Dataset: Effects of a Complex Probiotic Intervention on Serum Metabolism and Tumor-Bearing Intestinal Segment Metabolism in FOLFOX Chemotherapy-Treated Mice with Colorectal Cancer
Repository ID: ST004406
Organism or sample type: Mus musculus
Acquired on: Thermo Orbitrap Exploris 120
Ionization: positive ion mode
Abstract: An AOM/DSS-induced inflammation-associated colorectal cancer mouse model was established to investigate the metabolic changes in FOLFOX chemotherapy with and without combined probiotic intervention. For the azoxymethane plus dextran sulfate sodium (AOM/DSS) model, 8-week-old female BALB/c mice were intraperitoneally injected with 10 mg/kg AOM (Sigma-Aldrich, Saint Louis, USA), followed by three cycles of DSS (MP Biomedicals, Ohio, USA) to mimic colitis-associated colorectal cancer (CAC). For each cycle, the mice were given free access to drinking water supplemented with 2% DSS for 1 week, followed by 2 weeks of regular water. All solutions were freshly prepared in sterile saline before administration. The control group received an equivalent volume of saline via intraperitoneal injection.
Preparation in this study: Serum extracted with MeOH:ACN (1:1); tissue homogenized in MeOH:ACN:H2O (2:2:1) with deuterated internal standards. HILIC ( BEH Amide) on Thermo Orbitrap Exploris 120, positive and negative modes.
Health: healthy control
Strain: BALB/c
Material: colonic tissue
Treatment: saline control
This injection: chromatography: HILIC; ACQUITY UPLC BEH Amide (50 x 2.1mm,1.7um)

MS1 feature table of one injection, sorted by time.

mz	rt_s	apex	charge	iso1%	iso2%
649.124	12	4.7e5	-	-	-
395.055	12	3.8e5	-	-	-
654.452	12	3.0e5	-	-	-
445.367	16	3.3e6	-	-	-
684.556	16	2.9e6	-	-	-
369.350	16	2.1e6	-	-	-
447.383	16	1.4e6	-	-	-
701.410	16	1.2e6	-	-	-
558.486	16	2.4e6	-	-	-
380.337	16	9.6e5	-	-	-
340.231	17	3.0e6	-	-	-
324.289	17	2.8e6	-	-	-
350.305	17	2.7e6	-	-	-
299.183	17	2.2e6	-	-	-
361.273	17	1.5e6	-	-	-
303.232	17	1.1e6	-	-	-
300.289	18	3.2e6	1	20	-
320.256	18	2.8e6	-	-	-
310.222	18	2.5e6	-	-	-
318.240	18	2.2e6	-	-	-
368.264	18	2.1e6	-	-	-
336.229	18	1.6e6	-	-	-
678.477	18	2.7e6	1	50	-
356.265	18	2.6e6	-	-	-
384.259	18	2.3e6	-	-	-
558.438	18	1.6e6	-	-	-
165.051	20	1.4e6	-	-	-
186.149	20	7.8e5	-	-	-
181.028	20	6.0e5	-	-	-
83.060	20	2.5e6	-	-	-
317.193	20	2.0e6	-	-	-
391.188	20	2.0e6	-	-	-
375.214	20	1.9e6	1	24	-
377.230	20	1.8e6	1	24	-
206.042	20	1.4e6	-	-	-
275.125	20	1.1e6	-	-	-
140.118	20	8.7e5	-	-	-
811.668	20	7.6e5	-	-	-
158.165	20	7.5e5	-	-	-
193.143	20	7.5e5	-	-	-
298.178	20	6.7e5	-	-	-
393.204	20	6.0e5	-	-	-
266.151	20	6.0e5	-	-	-
576.475	20	3.7e5	-	-	-
129.102	20	3.5e5	-	-	-
266.172	20	2.4e5	-	-	-
122.081	21	1.4e6	-	-	-
317.093	21	1.4e6	-	-	-
560.501	21	1.3e6	1	39	-
212.032	21	9.6e5	-	-	-
72.081	21	8.1e5	-	-	-
194.115	21	6.3e5	-	-	-
215.125	21	4.4e5	-	-	-
112.050	21	4.4e5	-	-	-
228.006	21	3.5e5	-	-	-
202.086	21	3.3e5	-	-	-
219.113	21	3.2e5	-	-	-
283.128	21	3.0e5	-	-	-
338.267	21	2.6e5	-	-	-
145.076	21	2.5e5	-	-	-
136.062	22	2.0e6	-	-	-
126.102	22	7.5e5	-	-	-
235.090	22	7.2e5	-	-	-
113.046	22	6.6e5	-	-	-
109.101	22	3.5e5	-	-	-
220.108	22	3.2e5	-	-	-
155.106	22	3.1e5	-	-	-
244.263	22	3.1e5	-	-	-
199.169	22	2.9e5	-	-	-
429.372	22	2.6e5	-	-	-
285.076	22	3.3e6	1	19	-
171.091	22	3.2e6	1	11	-
298.222	22	3.0e6	-	-	-
303.178	22	2.9e6	-	-	-
348.289	22	2.6e6	1	21	-
166.050	22	2.3e6	-	-	-
247.165	22	2.1e6	-	-	-
349.274	22	1.9e6	-	-	-
114.066	22	1.8e6	-	-	-
255.065	22	1.4e6	-	-	-
137.046	22	1.1e6	-	-	-
319.152	22	9.7e5	-	-	-
190.050	22	9.4e5	-	-	-
88.050	22	7.5e5	-	-	-
295.165	22	6.4e5	-	-	-
369.240	22	6.1e5	-	-	-
287.046	22	5.6e5	-	-	-
118.086	22	5.6e5	-	-	-
263.048	22	5.6e5	-	-	-
99.055	22	5.4e5	-	-	-
174.079	22	5.2e5	-	-	-
179.070	22	3.9e5	-	-	-
322.257	22	3.3e5	-	-	-
342.249	23	2.6e6	1	17	-
324.289	23	2.5e6	-	-	-
265.121	23	2.3e6	-	-	-
316.223	23	2.1e6	-	-	-
303.020	23	1.7e6	-	-	-
341.209	23	1.7e6	-	-	-
321.242	23	1.5e6	-	-	-
140.037	23	1.4e6	-	-	-
261.110	23	1.4e6	-	-	-
325.223	23	1.2e6	-	-	-
146.060	23	1.2e6	-	-	-
319.227	23	1.1e6	-	-	-
343.226	23	1.1e6	-	-	-
179.128	23	1.1e6	-	-	-
365.208	23	9.7e5	-	-	-
161.071	23	9.6e5	-	-	-
282.090	23	9.1e5	-	-	-
177.066	23	6.7e5	-	-	-
247.053	23	6.2e5	-	-	-
381.182	23	5.8e5	-	-	-
114.091	23	5.7e5	-	-	-
148.039	23	5.5e5	-	-	-
201.110	23	5.5e5	-	-	-
328.321	23	5.3e5	-	-	-
158.117	23	5.0e5	-	-	-
261.069	23	4.3e5	-	-	-
320.164	23	3.5e5	-	-	-
345.242	23	3.3e5	-	-	-
87.055	23	2.9e5	-	-	-
270.243	23	2.9e5	-	-	-
226.180	23	2.9e5	-	-	-
288.253	23	2.8e5	-	-	-
159.091	23	2.7e5	-	-	-
168.065	23	2.4e5	-	-	-
137.071	23	2.4e5	-	-	-
495.319	23	2.0e5	-	-	-
171.138	23	2.5e6	-	-	-
289.162	23	2.4e6	-	-	-
212.164	23	2.1e6	-	-	-
204.065	23	2.0e6	-	-	-
235.111	23	1.9e6	-	-	-
158.060	23	1.9e6	-	-	-
346.233	23	1.8e6	-	-	-
243.170	23	1.8e6	-	-	-
187.144	23	1.7e6	-	-	-
214.047	23	1.6e6	-	-	-
125.071	23	1.5e6	-	-	-
472.311	23	1.5e6	-	-	-
347.230	23	1.3e6	-	-	-
192.065	23	1.2e6	-	-	-
174.055	23	1.2e6	-	-	-
305.136	23	1.1e6	-	-	-
302.207	23	1.1e6	-	-	-
327.232	23	1.1e6	-	-	-
116.070	23	1.0e6	-	-	-
415.280	23	1.0e6	-	-	-
386.275	23	8.3e5	-	-	-
288.192	23	6.2e5	-	-	-
276.134	23	6.1e5	-	-	-
110.060	23	6.1e5	-	-	-
252.157	23	5.4e5	-	-	-
103.075	23	4.4e5	-	-	-
334.179	23	4.0e5	-	-	-
193.097	23	2.9e5	-	-	-
109.059	23	2.3e5	-	-	-
243.206	23	2.3e5	-	-	-
254.196	24	2.5e6	-	-	-
328.233	24	2.5e6	-	-	-
332.218	24	2.4e6	-	-	-
382.154	24	2.1e6	-	-	-
173.128	24	1.8e6	-	-	-
387.250	24	1.7e6	-	-	-
247.094	24	1.6e6	-	-	-
311.233	24	1.5e6	-	-	-
311.207	24	1.5e6	-	-	-
408.195	24	1.4e6	-	-	-
251.106	24	1.3e6	-	-	-
162.055	24	1.2e6	-	-	-
295.129	24	1.1e6	-	-	-
165.112	24	1.1e6	-	-	-
226.165	24	1.1e6	-	-	-
516.337	24	9.5e5	-	-	-
187.094	24	6.7e5	-	-	-
367.283	24	6.5e5	-	-	-
348.193	24	5.6e5	-	-	-
89.060	24	5.2e5	-	-	-
339.253	24	4.8e5	-	-	-
385.235	24	3.8e5	-	-	-
100.076	24	3.5e5	-	-	-
295.226	24	2.5e5	-	-	-
177.102	24	2.4e5	-	-	-
192.159	25	3.1e6	1	11	-
766.561	25	2.4e6	-	-	-
454.329	25	2.0e6	-	-	-
431.253	25	2.0e6	-	-	-
288.290	25	1.8e6	-	-	-
372.293	25	1.8e6	1	24	-
150.055	25	1.4e6	-	-	-
270.191	25	1.4e6	-	-	-
480.345	25	1.1e6	-	-	-
383.289	25	9.9e5	-	-	-
457.269	25	9.4e5	-	-	-
382.295	25	8.8e5	-	-	-
383.219	25	7.3e5	-	-	-
182.081	25	6.8e5	-	-	-
377.146	25	6.2e5	-	-	-
366.201	25	5.7e5	-	-	-
406.295	25	4.6e5	-	-	-
423.288	25	4.5e5	-	-	-
540.447	25	2.5e5	-	-	-
318.282	25	2.5e6	1	16	-
205.118	25	1.5e6	-	-	-
556.530	25	1.3e6	-	-	-
273.124	25	1.1e6	-	-	-
275.147	25	1.1e6	-	-	-
359.218	25	9.7e5	-	-	-
74.060	25	7.4e5	-	-	-
291.121	25	6.5e5	-	-	-
297.191	25	6.0e5	-	-	-
284.331	25	5.5e5	-	-	-
375.193	25	5.4e5	-	-	-
395.257	25	4.7e5	-	-	-
416.284	25	4.6e5	-	-	-
294.145	25	3.6e5	-	-	-
174.149	25	3.4e5	-	-	-
360.254	25	3.2e5	-	-	-
179.118	25	2.7e5	-	-	-
361.236	25	2.4e5	-	-	-
314.217	26	8.8e5	-	-	-
263.200	26	7.1e5	-	-	-
89.071	26	5.9e5	-	-	-
796.583	26	5.8e5	-	-	-
368.352	26	4.9e5	-	-	-
414.337	26	4.6e5	-	-	-
354.264	26	4.5e5	-	-	-
778.573	26	4.2e5	-	-	-
317.285	26	3.9e5	-	-	-
260.257	26	3.8e5	-	-	-
390.336	26	2.9e5	-	-	-
496.420	26	2.5e5	-	-	-
170.071	26	1.8e5	-	-	-
149.074	27	3.3e6	-	-	-
246.242	27	3.1e6	1	15	-
212.149	27	2.6e6	1	12	-
317.093	27	2.0e6	-	-	-
173.078	27	1.9e6	-	-	-
283.128	27	1.7e6	-	-	-
314.207	27	1.7e6	-	-	-
286.310	27	1.6e6	-	-	-
531.319	27	1.4e6	-	-	-
342.336	27	1.2e6	-	-	-
700.572	27	1.2e6	-	-	-
304.187	27	9.0e5	-	-	-
168.123	27	8.6e5	-	-	-
405.216	27	8.5e5	-	-	-
218.092	27	6.6e5	-	-	-
394.259	27	5.4e5	-	-	-
334.142	27	5.1e5	-	-	-
399.214	27	4.6e5	-	-	-
557.334	27	4.6e5	-	-	-
561.365	27	4.3e5	-	-	-
133.086	27	4.1e5	-	-	-
189.052	27	4.0e5	-	-	-
415.189	27	3.7e5	-	-	-
214.180	27	3.7e5	-	-	-
358.243	27	3.4e5	-	-	-
504.337	27	3.2e5	-	-	-
526.431	27	2.8e5	-	-	-
357.204	27	2.7e5	-	-	-
308.160	27	2.7e5	-	-	-
746.568	27	2.6e5	-	-	-
492.344	27	2.4e5	-	-	-
710.568	27	2.2e5	-	-	-
324.196	27	2.0e5	-	-	-
366.336	27	1.9e5	-	-	-
143.081	27	1.9e5	-	-	-
559.350	27	3.3e6	1	30	-
482.360	27	3.0e6	-	-	-
151.096	27	2.8e6	1	7	-
459.284	27	2.6e6	1	25	-
363.082	27	2.4e6	1	18	-
256.175	27	2.2e6	-	-	-
279.097	27	1.9e6	-	-	-
533.335	27	1.5e6	-	-	-
277.104	27	1.4e6	-	-	-
124.052	27	1.4e6	-	-	-
475.258	27	1.1e6	-	-	-
439.320	27	9.7e5	-	-	-
336.167	27	9.3e5	-	-	-
422.290	27	7.0e5	-	-	-
80.049	27	3.1e5	-	-	-
627.398	27	2.3e5	-	-	-
433.269	28	1.3e6	1	23	-
321.130	28	9.7e5	-	-	-
305.157	28	8.1e5	-	-	-
325.216	28	7.4e5	-	-	-
449.242	28	6.2e5	-	-	-
318.148	28	4.9e5	-	-	-
112.999	28	2.5e5	-	-	-
147.055	28	2.1e5	-	-	-
349.209	29	4.7e5	-	-	-
418.246	29	4.2e5	-	-	-
206.138	29	3.7e5	-	-	-
484.377	29	3.5e5	-	-	-
304.150	29	3.1e5	-	-	-
286.140	29	2.6e5	-	-	-
238.164	29	2.5e5	-	-	-
301.195	29	1.9e5	-	-	-
290.269	29	3.1e6	1	17	-
456.345	29	2.6e6	1	23	-
235.107	29	2.2e6	1	15	-
370.258	29	2.1e6	1	27	33
218.211	29	1.9e6	1	11	-
317.211	29	1.2e6	-	-	-
235.128	29	1.0e6	-	-	-
130.086	29	8.5e5	-	-	-
483.363	29	7.9e5	-	-	-
328.321	29	7.3e5	1	23	-
250.956	29	6.7e5	-	-	-
513.317	29	6.7e5	-	-	-
214.155	29	6.6e5	-	-	-
383.255	29	4.6e5	-	-	-
349.183	29	4.4e5	-	-	-
280.165	29	4.0e5	-	-	-
168.954	29	3.7e5	-	-	-
397.271	29	3.3e5	-	-	-
156.102	29	3.1e5	-	-	-
310.310	29	2.8e5	-	-	-
257.089	29	2.2e5	-	-	-
148.039	29	2.2e5	-	-	-
396.921	29	2.1e5	-	-	-
154.122	29	2.1e5	-	-	-
112.050	29	2.1e5	-	-	-
217.118	29	2.1e5	-	-	-
428.314	29	1.8e5	-	-	-
335.221	30	2.2e6	1	20	-
375.214	30	2.0e6	1	21	-
327.201	30	1.8e6	1	16	-
391.188	30	1.4e6	1	21	-
162.055	30	8.7e5	-	-	-
113.071	30	6.6e5	-	-	-
365.157	30	6.3e5	-	-	-
234.982	30	5.7e5	-	-	-
380.279	30	5.7e5	-	-	-
246.152	30	5.5e5	-	-	-
290.171	30	4.6e5	-	-	-
462.950	30	3.7e5	-	-	-
178.971	30	3.6e5	-	-	-
323.069	30	3.6e5	-	-	-
352.248	30	3.5e5	-	-	-
462.272	30	3.1e5	-	-	-
478.924	30	3.0e5	-	-	-
227.175	30	2.9e5	-	-	-
581.239	30	2.8e5	-	-	-
162.998	30	2.6e5	-	-	-
603.182	30	2.2e5	-	-	-
466.329	30	2.2e5	-	-	-
97.039	30	1.9e5	-	-	-
412.895	30	1.9e5	-	-	-
446.975	30	1.9e5	-	-	-
347.258	30	1.8e5	-	-	-
155.081	30	1.8e5	-	-	-
86.060	31	2.2e6	-	-	-
163.123	31	7.7e5	-	-	-
229.154	31	6.0e5	-	-	-
184.928	31	4.2e5	-	-	-
401.229	31	4.0e5	-	-	-
405.261	31	3.4e5	-	-	-
81.045	31	2.5e5	-	-	-
506.299	31	2.0e5	-	-	-
320.269	31	1.9e5	-	-	-
298.274	31	1.4e6	1	19	-
280.263	31	7.4e5	-	-	-
409.183	31	5.0e5	-	-	-
371.227	31	4.7e5	-	-	-
296.135	31	4.3e5	-	-	-
334.197	31	2.3e5	-	-	-
116.070	32	9.5e5	-	-	-
698.556	32	5.3e5	-	-	-
368.181	32	4.1e5	-	-	-
169.097	32	3.0e5	-	-	-
183.061	32	2.8e5	-	-	-
373.244	32	2.5e5	-	-	-
322.143	32	2.0e5	-	-	-
426.321	33	9.0e5	-	-	-
85.076	33	6.3e5	-	-	-
301.216	33	6.0e5	-	-	-
115.050	33	5.9e5	-	-	-
337.237	33	5.5e5	-	-	-
438.285	33	5.4e5	-	-	-
714.551	33	5.1e5	1	45	-
292.132	33	4.9e5	-	-	-
424.306	33	4.4e5	-	-	-
410.254	33	4.0e5	-	-	-
129.066	33	3.9e5	-	-	-
276.155	33	3.9e5	-	-	-
364.186	33	3.8e5	-	-	-
396.274	33	3.2e5	-	-	-
381.263	33	3.1e5	-	-	-
393.207	33	3.0e5	-	-	-
127.086	33	2.8e5	-	-	-
286.176	33	2.7e5	-	-	-
440.301	33	2.6e5	-	-	-
104.992	33	2.5e5	-	-	-
414.321	33	2.3e5	-	-	-
414.285	33	2.2e5	-	-	-
415.253	33	2.2e5	-	-	-
